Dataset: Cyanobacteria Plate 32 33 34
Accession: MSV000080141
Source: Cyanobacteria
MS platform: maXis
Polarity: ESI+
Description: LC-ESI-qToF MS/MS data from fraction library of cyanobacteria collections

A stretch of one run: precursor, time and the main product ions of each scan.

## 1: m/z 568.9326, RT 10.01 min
117.0912 [6]
160.0791 [3]
173.1534 [17]
175.1298 [5]
177.1180 [4]
185.1355 [7]
214.1543 [7]
216.1418 [100]
217.1425 [14]
231.1894 [6]
233.1912 [4]
277.2139 [6]
298.7404 [4]
398.2949 [6]
554.3884 [10]
555.3833 [6]

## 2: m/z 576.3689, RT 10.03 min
117.0933 [1]
173.1526 [4]
185.1307 [2]
210.0924 [3]
211.1040 [1]
214.1538 [1]
216.1418 [8]
217.1421 [3]
218.1385 [2]
229.1109 [1]
233.1711 [1]
243.1726 [1]
249.1101 [2]
275.1201 [1]
301.1414 [2]
361.2344 [38]
362.2376 [9]
363.2402 [2]
387.2496 [20]
388.2534 [7]
516.3558 [1]
574.4156 [1]
576.3692 [100]

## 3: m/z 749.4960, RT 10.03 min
173.0993 [4]
181.1281 [4]
216.1393 [22]
217.1467 [8]
218.1339 [3]
285.1608 [4]
309.2818 [7]
361.2327 [5]
389.2419 [6]
413.2648 [6]
419.2687 [7]
505.3452 [4]
549.3571 [5]
549.8694 [3]
622.4160 [3]
746.5233 [4]
746.5987 [5]
747.4404 [3]
747.5071 [6]
747.5590 [17]
749.4955 [100]

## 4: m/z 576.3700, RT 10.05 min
160.0784 [2]
173.1546 [6]
214.1568 [2]
216.1413 [5]
218.1379 [4]
233.1877 [2]
243.1741 [3]
249.1099 [3]
271.2032 [4]
272.1977 [3]
275.1299 [3]
361.2343 [25]
362.2366 [13]
363.2398 [3]
387.2501 [16]
388.2538 [8]
405.3221 [3]
576.3697 [100]

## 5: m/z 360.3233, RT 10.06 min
359.2452 [3]
360.2356 [12]
360.3223 [100]
360.3812 [12]

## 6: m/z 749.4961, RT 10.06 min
115.0735 [3]
216.1407 [14]
297.1892 [4]
301.1405 [15]
309.2861 [4]
360.3227 [3]
361.2324 [3]
413.2662 [100]
414.2684 [30]
415.2716 [7]
493.2917 [4]
608.4340 [4]
747.4464 [7]
747.5643 [14]
749.4967 [27]

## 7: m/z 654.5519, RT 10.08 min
175.1320 [6]
177.1121 [8]
191.1804 [9]
211.2392 [8]
212.2485 [7]
216.1454 [6]
235.1541 [6]
237.1705 [7]
279.2278 [6]
299.2946 [14]
300.2986 [5]
315.2286 [5]
343.3174 [14]
344.3237 [7]
387.3487 [12]
405.3535 [11]
445.3851 [17]
446.3930 [8]
503.4310 [6]
521.4444 [5]
637.5247 [38]
638.5294 [16]
651.4143 [5]
651.4812 [4]
654.5496 [100]

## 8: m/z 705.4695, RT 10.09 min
107.0769 [2]
142.0637 [1]
175.1335 [2]
184.8847 [1]
185.1319 [1]
216.1410 [4]
217.1433 [1]
218.1447 [2]
343.2115 [2]
405.2592 [2]
455.2784 [2]
687.4612 [2]
702.4518 [2]
702.5110 [2]
703.5317 [11]
705.4698 [100]

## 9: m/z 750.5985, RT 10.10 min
216.1416 [11]
234.1884 [4]
301.1403 [9]
309.2812 [3]
360.3262 [5]
361.2310 [4]
413.2657 [100]
414.2674 [36]
415.2710 [7]
419.2631 [3]
433.2832 [4]
593.3887 [4]
607.4021 [3]
747.4512 [4]
747.5626 [8]
748.5590 [3]

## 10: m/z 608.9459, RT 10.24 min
115.1149 [32]
117.0912 [22]
141.0563 [21]
143.0835 [18]
149.0989 [19]
159.0775 [25]
173.1523 [99]
185.1345 [26]
214.1538 [51]
231.2001 [23]
233.1740 [25]
243.1767 [51]
255.1559 [19]
269.7184 [15]
272.2008 [29]
275.2036 [19]
301.2142 [25]
307.2325 [16]
330.2376 [16]
347.2837 [18]
371.2473 [17]
401.3592 [29]
593.4878 [31]
600.4334 [17]
601.4333 [30]
608.9449 [100]

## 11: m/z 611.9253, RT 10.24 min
115.1106 [8]
117.0917 [4]
141.0565 [7]
173.1520 [20]
202.1665 [5]
214.1562 [8]
231.1948 [8]
243.1734 [15]
244.1809 [4]
272.2000 [14]
330.7426 [5]
343.3074 [7]
503.3530 [4]
581.4391 [6]
593.4988 [6]
600.4312 [7]
608.9433 [9]
609.4511 [15]
609.9460 [9]
611.9225 [100]

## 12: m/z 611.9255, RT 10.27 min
95.0851 [4]
115.1120 [3]
117.0937 [4]
173.1518 [17]
185.1297 [3]
201.1672 [5]
214.1559 [10]
231.1983 [8]
232.1981 [3]
243.1738 [10]
244.1746 [3]
255.2246 [3]
272.1974 [8]
273.1641 [5]
301.2112 [4]
301.7146 [4]
329.2389 [4]
330.2379 [5]
369.2657 [6]
372.2448 [3]
593.4974 [4]
594.4905 [3]
600.4307 [3]
601.4365 [4]
608.9478 [17]
609.4504 [11]
609.5203 [3]
609.9483 [6]
610.4088 [4]
611.9252 [100]

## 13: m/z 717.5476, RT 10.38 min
117.0891 [1]
196.1801 [1]
285.2372 [1]
305.2080 [1]
306.2189 [1]
317.2065 [1]
359.2451 [2]
383.2741 [2]
389.2471 [1]
397.3025 [2]
517.3442 [3]
607.3995 [2]
685.4658 [2]
709.4804 [2]
710.4865 [1]
713.4274 [1]
713.5085 [3]
715.4717 [4]
715.5811 [2]
717.5477 [100]

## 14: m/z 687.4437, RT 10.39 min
141.0542 [4]
163.0374 [5]
248.1699 [4]
249.1774 [3]
275.2015 [3]
291.1559 [75]
292.1595 [11]
293.1639 [4]
397.2949 [7]
419.2724 [8]
431.2037 [6]
684.5117 [3]
685.4728 [4]
685.5300 [3]
687.4435 [100]

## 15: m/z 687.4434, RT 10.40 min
141.0566 [5]
163.0376 [5]
175.1373 [4]
251.1622 [8]
291.1560 [61]
292.1567 [12]
293.1632 [5]
389.3072 [4]
397.2887 [5]
410.2284 [6]
419.2719 [7]
431.2047 [9]
432.2066 [5]
432.2686 [5]
603.4243 [5]
684.4596 [5]
685.3729 [6]
685.4437 [5]
687.4411 [100]

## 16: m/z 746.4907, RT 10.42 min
121.1020 [7]
161.1165 [5]
185.0385 [11]
187.1017 [6]
233.1727 [7]
285.2273 [7]
307.2255 [6]
308.2346 [8]
311.2510 [6]
329.2458 [6]
352.2302 [8]
473.3211 [8]
491.2604 [50]
492.2650 [14]
493.2655 [7]
495.2937 [12]
496.3028 [6]
497.3003 [6]
511.3511 [5]
549.3569 [5]
562.3628 [7]
577.5222 [5]
651.4125 [5]
665.4160 [5]
666.4460 [7]
723.4893 [6]
743.5311 [11]
746.4888 [100]

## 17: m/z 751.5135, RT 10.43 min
115.0772 [5]
117.0912 [5]
157.1177 [3]
205.1430 [3]
301.6941 [3]
309.2799 [4]
310.2755 [4]
322.1686 [3]
331.2090 [6]
337.1062 [5]
493.2682 [4]
505.3365 [5]
522.6031 [4]
548.3625 [4]
562.3626 [3]
593.3967 [4]
607.4031 [5]
608.3984 [5]
617.3948 [3]
620.4080 [6]
621.4271 [3]
651.4218 [4]
679.4688 [4]
747.4951 [5]
748.5088 [5]
749.4304 [5]
749.5204 [3]
751.5113 [100]

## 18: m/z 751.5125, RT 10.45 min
115.0751 [6]
161.1182 [7]
183.1108 [4]
185.1213 [4]
208.1328 [6]
228.1482 [7]
241.1329 [4]
266.1775 [8]
275.2035 [5]
299.1835 [7]
301.1957 [4]
309.2791 [7]
333.2006 [4]
389.2501 [4]
394.2650 [4]
475.7991 [4]
493.2706 [4]
510.3362 [5]
517.3373 [4]
540.3538 [6]
607.4078 [12]
621.4240 [8]
648.4510 [6]
665.4373 [4]
700.4635 [4]
709.4883 [5]
714.4863 [6]
737.4994 [8]
747.4860 [5]
747.5645 [4]
748.5168 [4]
749.5465 [8]
751.5100 [100]

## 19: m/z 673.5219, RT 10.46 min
254.1007 [7]
654.5526 [4]
670.5240 [4]
671.4849 [47]
673.5219 [100]

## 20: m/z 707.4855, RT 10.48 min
147.1137 [5]
173.1319 [4]
267.2303 [4]
316.2237 [3]
330.2494 [3]
357.2453 [7]
369.2626 [5]
405.2550 [6]
447.2923 [4]
703.4638 [3]
704.4966 [6]
704.6023 [3]
705.4756 [6]
707.4836 [100]

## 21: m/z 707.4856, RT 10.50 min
121.0694 [1]
141.0626 [1]
145.1062 [1]
159.1147 [1]
185.1491 [1]
191.1788 [1]
243.1997 [1]
285.2275 [1]
291.2178 [1]
309.2758 [1]
357.2383 [1]
369.2393 [1]
373.2295 [1]
397.2963 [1]
405.2587 [3]
406.2705 [2]
549.3556 [1]
557.3394 [1]
595.3678 [2]
665.4380 [1]
689.4933 [1]
704.4733 [1]
705.3962 [1]
705.4818 [1]
707.4872 [100]

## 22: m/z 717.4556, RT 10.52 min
115.0732 [2]
141.0529 [5]
157.1195 [2]
163.0365 [5]
213.1346 [2]
249.1424 [3]
291.1571 [3]
300.1937 [2]
321.1689 [58]
322.1682 [8]
323.1695 [3]
330.2810 [3]
397.3004 [4]
409.2011 [2]
419.2755 [12]
437.2731 [2]
461.2145 [13]
462.2224 [5]
480.2291 [2]
491.2975 [4]
505.3283 [3]
607.4051 [2]
631.4210 [3]
632.4221 [2]
685.4294 [2]
686.4315 [2]
713.6228 [2]
714.5350 [3]
715.4639 [2]
715.5136 [5]
717.4544 [100]

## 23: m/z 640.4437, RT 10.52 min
156.1370 [6]
173.1556 [18]
185.1356 [10]
193.1464 [6]
214.1539 [6]
233.1791 [6]
243.1736 [8]
272.1939 [11]
295.2814 [7]
301.2118 [5]
369.2609 [7]
567.5018 [7]
583.4775 [7]
585.5013 [6]
601.5024 [7]
619.5132 [11]
621.5101 [6]
637.4172 [6]
637.9658 [13]
638.4669 [13]
640.4463 [100]

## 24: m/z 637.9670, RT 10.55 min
115.1108 [67]
117.0924 [23]
143.0855 [22]
147.1178 [31]
173.1522 [75]
174.1563 [20]
176.1346 [24]
214.1523 [20]
233.1842 [36]
242.1970 [30]
243.1752 [69]
272.1969 [57]
273.2217 [22]
289.2263 [21]
294.2775 [58]
301.2167 [64]
301.7181 [21]
309.2180 [22]
317.2359 [29]
330.2440 [33]
347.2798 [20]
369.2654 [24]
414.3305 [33]
424.3035 [25]
505.3330 [21]
584.4966 [31]
585.5066 [36]
605.3950 [28]
618.5052 [37]
627.4899 [25]
629.4586 [25]
629.9525 [22]
634.4984 [22]
635.4794 [52]
636.4037 [24]
637.9646 [100]

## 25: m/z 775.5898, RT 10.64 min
115.0758 [8]
117.0956 [6]
147.1188 [8]
161.1173 [6]
175.1335 [4]
186.1227 [7]
215.1469 [5]
233.1789 [11]
237.1550 [6]
257.2271 [7]
267.2081 [5]
331.2123 [4]
395.7490 [8]
398.2774 [4]
489.3082 [7]
494.5544 [5]
518.3204 [4]
518.8358 [7]
547.3583 [5]
549.3598 [9]
561.3718 [4]
562.3641 [13]
563.3710 [5]
569.8820 [4]
599.3931 [7]
607.3981 [7]
649.9181 [6]
695.4621 [6]
709.4689 [5]
723.4865 [4]
771.4720 [5]
771.6398 [7]
773.5389 [19]
775.5903 [100]

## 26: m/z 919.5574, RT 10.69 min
143.1036 [6]
157.1192 [8]
175.1313 [5]
371.2419 [8]
476.2599 [11]
492.2546 [6]
503.2402 [13]
504.2477 [8]
506.2511 [6]
515.2391 [6]
521.2462 [6]
531.2397 [24]
532.2450 [9]
533.2385 [8]
552.2656 [6]
559.2349 [10]
560.2347 [8]
563.3632 [6]
564.2646 [8]
579.2579 [7]
591.2587 [100]
592.2614 [30]
592.3320 [6]
593.2614 [6]
659.2885 [19]
660.2884 [8]
677.2967 [33]
678.2953 [11]
679.2916 [6]
709.4718 [6]
811.5309 [7]
839.5679 [8]
853.5934 [6]
915.6042 [5]
917.5709 [12]
919.5552 [89]

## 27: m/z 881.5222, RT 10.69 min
115.0749 [7]
159.1134 [5]
161.1166 [6]
173.1149 [7]
175.1328 [5]
244.1631 [5]
249.1474 [5]
266.1767 [6]
309.1600 [7]
312.7443 [5]
323.7239 [7]
325.2099 [8]
397.1758 [9]
447.2976 [6]
482.3208 [5]
493.2774 [9]
493.3284 [5]
505.3369 [7]
569.3643 [5]
579.3754 [7]
595.3441 [28]
596.3585 [5]
607.4070 [7]
649.9343 [9]
683.3656 [7]
685.3687 [6]
709.4663 [5]
723.5049 [6]
737.5012 [7]
779.4540 [8]
780.4565 [7]
781.5204 [8]
877.5989 [6]
878.5539 [6]
879.6615 [6]
881.5214 [100]

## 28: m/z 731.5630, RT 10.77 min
113.0569 [4]
129.0874 [5]
173.1186 [4]
175.1366 [5]
277.1751 [5]
300.3020 [5]
335.1829 [5]
389.2552 [9]
445.2792 [6]
491.3125 [7]
533.8531 [5]
607.4017 [11]
622.4214 [6]
665.4471 [5]
727.5033 [10]
727.6238 [5]
728.5140 [7]
729.5289 [20]
729.6093 [5]
731.5647 [100]

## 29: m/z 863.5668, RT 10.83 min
103.0735 [8]
117.0924 [19]
161.1173 [7]
173.1302 [11]
174.1352 [7]
175.1321 [9]
233.1756 [13]
255.2057 [8]
277.2017 [7]
291.2176 [8]
328.2289 [8]
359.2523 [7]
389.2502 [7]
429.2833 [7]
447.2921 [8]
538.3566 [7]
563.3837 [9]
620.4083 [10]
634.4326 [7]
665.4437 [7]
699.4401 [8]
709.4761 [7]
721.4637 [6]
723.5012 [7]
737.4913 [13]
739.5178 [6]
781.5364 [8]
795.5414 [13]
797.5082 [17]
798.5183 [7]
854.5964 [8]
859.5944 [13]
860.6304 [7]
861.5509 [7]
861.6032 [11]
863.5625 [100]

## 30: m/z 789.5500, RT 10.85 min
109.1032 [5]
143.0853 [6]
147.1010 [10]
186.1234 [5]
219.1599 [6]
237.2213 [7]
253.2147 [16]
254.2191 [10]
255.2247 [11]
267.2065 [9]
285.2194 [6]
311.2592 [43]
312.2596 [9]
359.2592 [12]
373.9250 [6]
389.2511 [6]
504.8267 [5]
535.3101 [7]
536.3585 [6]
549.3613 [7]
560.4056 [6]
613.4782 [15]
615.3954 [7]
620.4107 [6]
627.4224 [10]
707.4849 [21]
753.5071 [5]
781.5511 [7]
786.5129 [8]
787.5151 [10]
787.5898 [8]
789.5491 [100]
